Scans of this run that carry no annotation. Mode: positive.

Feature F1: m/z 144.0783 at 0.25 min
strong (>30%): 144.0784
medium (5-30%): 70.0312 83.0288 84.0128 84.0494 97.0463
weak (<5%): 58.0303 81.9823 82.0323 87.0132 92.0037 98.0304 98.0496 98.0655 99.9959 101.0114 102.0257 102.0628 116.0434 118.0089 118.9917 128.0437

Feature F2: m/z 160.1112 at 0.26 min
strong (>30%): 98.0498 101.0306 158.0949 160.1113
medium (5-30%): 58.0311 60.0461 84.0481 86.0285 97.0464 102.0277
weak (<5%): 59.0143 84.0129 100.0466 114.0983 114.9969 116.0426 123.9983 142.0114 142.0623 143.0681

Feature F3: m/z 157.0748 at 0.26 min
strong (>30%): 97.0464 109.0479
medium (5-30%): 95.0304 98.0500 110.0555 114.0276 155.0590 157.0748
weak (<5%): 111.0616 116.0434 137.0462

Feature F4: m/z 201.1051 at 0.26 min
strong (>30%): 201.1053
medium (5-30%): 109.0476 110.0560 155.0951 157.1109 199.1334
weak (<5%): 70.0311 81.9969 84.0125 84.0491 88.0080 98.0310 99.0139 111.0638 114.0274 116.0435 137.0468 139.0621 142.0247 142.0626 145.0260 168.1166

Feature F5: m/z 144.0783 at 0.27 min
strong (>30%): 84.0127 144.0781
medium (5-30%): 70.0310 81.9817 83.0289 84.0489 92.0039 97.0464 99.9949 101.0104 113.0015 118.0086
weak (<5%): 83.0021 85.0167 111.9943 123.9984 126.0115 142.0132

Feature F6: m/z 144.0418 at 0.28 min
strong (>30%): 84.0126
medium (5-30%): 81.9818 92.0036 97.0460 99.9952 101.0101 111.9938 113.0017 118.0086 126.0121
weak (<5%): 65.9987 70.0316 82.9835 83.0286 84.0489 85.0166 142.0108

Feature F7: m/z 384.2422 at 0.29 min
strong (>30%): 112.0481 130.0610 184.0773 278.1625
medium (5-30%): 95.0192 131.0641 138.0670 140.0467 166.0650 180.1188 183.0938 184.1135 185.0804 196.1152 201.1057 250.1666 279.1659 295.1898 366.2310
weak (<5%): 124.0490 142.0625 156.1161

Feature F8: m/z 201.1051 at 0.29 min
strong (>30%): 201.1047
medium (5-30%): 109.0469 110.0545 116.0440 155.0953 157.1118 199.1337
weak (<5%): 70.0309 81.9962 84.0491 91.0240 95.0259 95.0565 111.0635 114.0270 124.0000 141.0795 142.0236 142.0619 144.0244 144.0407 145.0295

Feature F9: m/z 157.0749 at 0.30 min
strong (>30%): 97.0461 109.0479
medium (5-30%): 95.0310 110.0556 114.0284 155.0584 157.0742
weak (<5%): 91.0237 98.0461 111.0615 116.0429 137.0449

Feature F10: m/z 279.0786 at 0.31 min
strong (>30%): 108.0162 124.0609 155.9889 204.0258
medium (5-30%): 92.0191 95.0305 109.0194 122.0451 125.0641 186.0137 213.0959 279.0787
weak (<5%): 65.0041 93.0251 110.0321 123.0523 125.0468 205.0285

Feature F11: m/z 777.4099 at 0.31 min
strong (>30%): 178.1026
medium (5-30%): 179.1060 282.1217 319.1922 459.2082 460.2118 600.3283 777.4097
weak (<5%): 291.1951

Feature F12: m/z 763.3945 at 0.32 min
strong (>30%): 178.1027
medium (5-30%): 164.0856 179.1059 277.1789 282.1217 305.1753 459.2086 460.2121 586.3126 763.3924
weak (<5%): 88.0446 150.0685 308.1181 327.1608 376.2161 441.1984 536.2748

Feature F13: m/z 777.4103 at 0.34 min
strong (>30%): 178.1026
medium (5-30%): 164.0855 179.1062 282.1215 315.1604 341.1770 459.2083 550.2896 777.4094
weak (<5%): 210.0947 291.1946 319.1913 453.2345 460.2124 551.2921 600.3275

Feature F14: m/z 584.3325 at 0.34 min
strong (>30%): 148.0890
medium (5-30%): 149.0924 194.0989 196.0781 290.1637 361.2406 362.2444 389.2363 390.2404 407.2472 584.3314
weak (<5%): 150.0678

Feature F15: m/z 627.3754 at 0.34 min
strong (>30%): 178.1026
medium (5-30%): 161.0380 179.1059 196.1145 274.1310 384.1732 404.2478 405.2384 497.2617 498.2649 610.3482
weak (<5%): 469.2647 611.3511

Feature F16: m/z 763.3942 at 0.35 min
strong (>30%): 164.0858 178.1028 536.2751
medium (5-30%): 88.0448 150.0682 179.1064 210.0945 277.1784 282.1217 301.1472 308.1203 327.1607 341.1776 411.2195 439.2173 459.2051 460.2116 473.2231 474.2236 537.2751 745.3747 763.3970

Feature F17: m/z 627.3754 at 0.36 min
strong (>30%): 178.1025
medium (5-30%): 161.0379 179.1058 196.1149 274.1307 384.1730 404.2480 497.2610 610.3474
weak (<5%): 405.2403 469.2660 498.2640 611.3508

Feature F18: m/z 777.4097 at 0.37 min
strong (>30%): 178.1026
medium (5-30%): 164.0855 179.1058 210.0951 315.1613 341.1774 453.2332 473.2233 474.2281 550.2898 551.2931 777.4092
weak (<5%): 88.0447 305.1765 325.1643 425.2386 759.3980

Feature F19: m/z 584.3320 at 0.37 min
strong (>30%): 134.0715 148.0891 210.0947 347.2242 375.2196
medium (5-30%): 135.0754 149.0927 150.0685 179.0500 180.0829 194.0989 276.1475 348.2274 361.2408 376.2216 389.2379 584.3304
weak (<5%): 137.0357 168.1168 211.0988 277.1512 373.2011

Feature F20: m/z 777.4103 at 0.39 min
strong (>30%): 178.1025
medium (5-30%): 179.1061 473.2238 474.2280 777.4100
weak (<5%): 88.0446 164.0849 210.0949 236.0768 277.1782 305.1754 340.1451 376.2151 455.2120

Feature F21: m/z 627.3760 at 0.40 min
strong (>30%): 178.1025
medium (5-30%): 161.0376 179.1062 196.1143 274.1310 349.1651 384.1731 404.2484 405.2347 497.2608 610.3476 624.0336
weak (<5%): 196.0229 246.1339 391.2529 498.2607 611.3510 625.0346

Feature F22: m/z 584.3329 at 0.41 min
strong (>30%): 134.0715 148.0887 210.0949 347.2238
medium (5-30%): 135.0751 149.0919 150.0680 179.0508 180.0818 276.1475 348.2280 349.1643 350.1676 375.2199 376.2247 584.3333
weak (<5%): 194.0977 211.0992 277.1554 374.1425

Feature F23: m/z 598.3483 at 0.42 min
strong (>30%): 148.0889
medium (5-30%): 149.0924 150.0682 194.0991 210.0950 290.1632 361.2406 362.2441 389.2367 390.2401 598.3480

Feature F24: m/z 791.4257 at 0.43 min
strong (>30%): 178.1026
medium (5-30%): 179.1059 473.2243 474.2278 791.4255
weak (<5%): 291.1952 319.1913 340.1451 455.2127

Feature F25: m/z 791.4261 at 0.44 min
strong (>30%): 178.1025
medium (5-30%): 179.1059 473.2244 474.2279 791.4243
weak (<5%): 291.1956 319.1912 340.1450 455.2135

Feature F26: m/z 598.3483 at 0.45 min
strong (>30%): 148.0889
medium (5-30%): 149.0921 150.0684 194.0990 210.0951 361.2406 362.2438 389.2363 598.3482
weak (<5%): 290.1639 390.2392

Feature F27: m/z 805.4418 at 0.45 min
strong (>30%): 178.1025 373.2046 391.2524 419.2482 596.3322
medium (5-30%): 150.0683 179.1062 210.0951 320.1756 374.2076 387.1850 388.1882 392.2558 420.2515 597.3346 805.4406
weak (<5%): 151.0712 224.1119 421.2561 473.2242 568.3385 598.3374

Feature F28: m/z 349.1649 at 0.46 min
strong (>30%): 349.1635
medium (5-30%): 91.0235 95.0564 105.0391 107.0557 121.0391 131.0620 133.0763 149.0729 150.0309 163.0896 222.0906 259.1159 317.1609
weak (<5%): 93.0385 101.0298 109.0721 151.0489 159.0430 169.0811 193.0665 249.1056

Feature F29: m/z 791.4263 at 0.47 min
strong (>30%): 178.1025
medium (5-30%): 179.1059 473.2242 474.2278 791.4244
weak (<5%): 88.0447 236.0759 340.1467

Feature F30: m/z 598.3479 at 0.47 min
strong (>30%): 148.0890
medium (5-30%): 149.0925 194.0984 210.0950 361.2404 362.2444 389.2366 390.2397 598.3464
weak (<5%): 150.0692 290.1642

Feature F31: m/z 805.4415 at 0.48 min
strong (>30%): 178.1025 373.2050 391.2540 419.2480 596.3317
medium (5-30%): 150.0681 161.0384 179.1067 210.0936 222.0956 320.1755 374.2079 387.1845 388.1855 392.2582 420.2530 455.2114 473.2258 597.3345 598.3322 746.3696 805.4430

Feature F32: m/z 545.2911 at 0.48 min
strong (>30%): 331.0909 471.2164
medium (5-30%): 185.0217 201.0183 259.0645 332.0934 345.1110 373.1385 387.1577 401.1724 429.2053 472.2191 473.2200 527.2787 543.2756 545.2899
weak (<5%): 184.0153 203.0342 275.0600 459.2177 528.2852

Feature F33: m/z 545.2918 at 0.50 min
strong (>30%): 331.0905 471.2167
medium (5-30%): 185.0216 201.0203 275.0604 332.0956 373.1399 387.1553 401.1723 459.2171 472.2196 473.2246 527.2793 545.2921
weak (<5%): 259.0641 345.1107 429.2081 528.2837 543.2760

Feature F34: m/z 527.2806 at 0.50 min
strong (>30%): 527.2805
weak (<5%): 272.1125 291.1771 329.1786 365.2233 525.2668

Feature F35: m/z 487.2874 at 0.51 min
strong (>30%): 114.1007 178.0099 196.0244 214.0362 251.1882 257.1598 325.2280
medium (5-30%): 81.0382 84.9970 95.0558 97.0356 109.0005 109.0730 121.0736 123.0899 127.0134 135.0924 145.0251 147.0932 149.1081 197.0280 326.2301

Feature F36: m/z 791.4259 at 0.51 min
strong (>30%): 178.1028
medium (5-30%): 179.1057 467.2479 473.2246 474.2297 564.3032 791.4250
weak (<5%): 236.0776 315.1568 325.1652 340.1470 341.1812 390.2378 439.2490 773.4099

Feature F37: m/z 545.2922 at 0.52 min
strong (>30%): 331.0909 471.2168
medium (5-30%): 185.0230 201.0184 275.0613 373.1388 387.1556 401.1706 443.1828 472.2207 473.2230 527.2812 545.2905
weak (<5%): 332.0954 345.1093 459.2139

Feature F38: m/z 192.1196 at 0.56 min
strong (>30%): 91.0234 119.0228
medium (5-30%): 109.0364 192.1192
weak (<5%): 65.0032 120.0260

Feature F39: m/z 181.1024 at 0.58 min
strong (>30%): 91.0229 93.0394 105.0410 107.0568 121.0743 135.0920 145.0776 163.0902 181.1025
medium (5-30%): 67.0201 77.0052 79.0221 81.0389 95.0559 103.0259 108.0606 117.0437 119.0591 120.0670 121.0381 123.0544 139.0495

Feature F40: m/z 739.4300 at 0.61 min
strong (>30%): 178.1024 516.3044
medium (5-30%): 166.1007 179.1052 194.0983 224.1116 320.1757 389.2368 390.2397 488.3075 489.3127 517.3066 739.4271
weak (<5%): 195.1018 225.1151 417.2333

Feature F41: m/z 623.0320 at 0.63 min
strong (>30%): 477.9857 540.0040 623.0315
medium (5-30%): 289.9314 331.9439 351.9515 393.9635 413.9716 415.9670 455.9833 457.9777 475.9899 541.0076 558.0159
weak (<5%): 290.9180 333.9391 353.9465 373.9575 395.9611 583.0753

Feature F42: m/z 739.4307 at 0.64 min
strong (>30%): 178.1027 516.3036
medium (5-30%): 164.0873 166.1004 179.1044 194.0986 224.1125 320.1735 389.2371 488.3076 489.3128 517.3063 739.4306
weak (<5%): 265.1792 390.2420 518.3093

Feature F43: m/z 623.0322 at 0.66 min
strong (>30%): 477.9855 540.0041 558.0151 623.0320
medium (5-30%): 289.9322 331.9437 351.9511 353.9461 393.9644 413.9714 415.9671 455.9838 457.9791 475.9897 541.0068
weak (<5%): 269.9245 274.9189 287.9364 290.9153 311.9357 373.9559 559.0206

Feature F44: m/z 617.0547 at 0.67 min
strong (>30%): 477.9857 540.0040 581.0781 583.0759
medium (5-30%): 289.9296 291.9262 331.9436 351.9523 393.9634 413.9701 415.9663 452.0881 454.0798 455.9830 457.9770 475.9890 558.0157 582.0826 584.0771 617.0558
weak (<5%): 394.0404 453.0901

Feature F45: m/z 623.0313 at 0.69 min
strong (>30%): 477.9854 540.0040 623.0313
medium (5-30%): 289.9324 331.9450 351.9518 393.9641 413.9709 415.9661 455.9835 457.9814 475.9903 541.0072 558.0165
weak (<5%): 269.9240 290.9158 329.9484 333.9396 353.9482 373.9578 395.9607 478.9822

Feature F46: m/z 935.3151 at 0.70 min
strong (>30%): 100.0827 899.3368 935.3111
medium (5-30%): 101.0856 900.3398 901.3363 902.3397
weak (<5%): 196.0249 214.0358 327.2184

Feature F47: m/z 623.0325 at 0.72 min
strong (>30%): 477.9857 540.0043 623.0318
medium (5-30%): 289.9312 331.9443 351.9518 393.9637 413.9715 415.9666 455.9835 457.9789 475.9902 541.0058 558.0153
weak (<5%): 290.9159 353.9477 478.9867

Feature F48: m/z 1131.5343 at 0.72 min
strong (>30%): 369.2055
medium (5-30%): 272.1472 321.1827 349.1776 370.2083 735.3242 763.3223
weak (<5%): 717.3954

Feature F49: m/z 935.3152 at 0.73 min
strong (>30%): 100.0827 899.3372 935.3146
medium (5-30%): 101.0859 900.3453 901.3400 902.3404
weak (<5%): 114.0989 171.9860 214.0348 591.0756 593.0818 827.2764

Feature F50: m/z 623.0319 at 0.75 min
strong (>30%): 477.9864 540.0036 623.0316
medium (5-30%): 331.9446 351.9518 393.9636 413.9714 415.9656 455.9827 475.9897 541.0072 558.0161
weak (<5%): 289.9326 457.9795

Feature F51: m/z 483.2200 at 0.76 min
strong (>30%): 198.0189 199.0393 308.1645 346.2257 483.2196
medium (5-30%): 150.0658 272.1861 309.1677 310.1626 324.1595 326.1583
weak (<5%): 109.0219 122.0294 200.0429 290.1932 325.1609 347.2303 409.2037

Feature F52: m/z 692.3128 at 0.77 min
strong (>30%): 232.0813
medium (5-30%): 134.0718 188.0878 233.0846 461.2171
weak (<5%): 250.0932 308.1176 462.2200

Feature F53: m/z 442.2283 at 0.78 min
strong (>30%): 308.1645 410.2001 442.2275
medium (5-30%): 139.0114 268.2518 272.1846 309.1675 310.1624 311.1649 411.2042 412.1982
weak (<5%): 413.2033

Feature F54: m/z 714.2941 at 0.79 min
strong (>30%): 714.2953
weak (<5%): 366.1295 375.1314 505.1859

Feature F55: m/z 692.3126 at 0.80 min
strong (>30%): 232.0813
medium (5-30%): 134.0719 188.0881 233.0845 461.2175
weak (<5%): 222.0963 226.0848 250.0936 308.1185 387.1782 462.2208

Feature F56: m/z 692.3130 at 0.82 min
strong (>30%): 232.0811
medium (5-30%): 134.0718 188.0878 233.0845 461.2169
weak (<5%): 250.0928 308.1171

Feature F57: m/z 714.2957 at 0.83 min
strong (>30%): 714.2957
weak (<5%): 163.0907 320.0958 366.1275 398.2404 483.2017 543.1975 552.2277 587.1892 608.2555

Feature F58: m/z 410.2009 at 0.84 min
strong (>30%): 308.1648 410.2001
medium (5-30%): 272.1857 309.1682 310.1622
weak (<5%): 124.9967 290.1957

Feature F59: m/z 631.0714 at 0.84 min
strong (>30%): 595.0940 597.0928
medium (5-30%): 466.1024 468.1018 556.2289 585.2717 596.0984 598.0930 628.2850 629.2617 631.0692
weak (<5%): 394.0416 467.1082 555.2581 584.2936 599.0923

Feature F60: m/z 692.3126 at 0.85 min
strong (>30%): 232.0811
medium (5-30%): 134.0722 188.0888 233.0837 461.2148
weak (<5%): 226.0839 308.1149 387.1777 443.2071 462.2190

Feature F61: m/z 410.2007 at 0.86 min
strong (>30%): 308.1633 310.1616 410.2001
medium (5-30%): 309.1659
weak (<5%): 272.1848

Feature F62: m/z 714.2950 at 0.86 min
strong (>30%): 714.2973
weak (<5%): 412.2122 557.2234 711.2131 711.3326 712.3492

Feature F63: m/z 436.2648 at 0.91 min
strong (>30%): 148.0890
medium (5-30%): 149.0923 194.0983 436.2631
weak (<5%): 133.0634

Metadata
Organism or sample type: Moorena bouillonii
Mass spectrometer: impact HD
Run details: extract: dichloromethane-methanol (2:1); setting: Solomon Islands; shrimp association: shrimp; material: cyanobacterial biomass
Dataset: Moorena bouillonii extracts
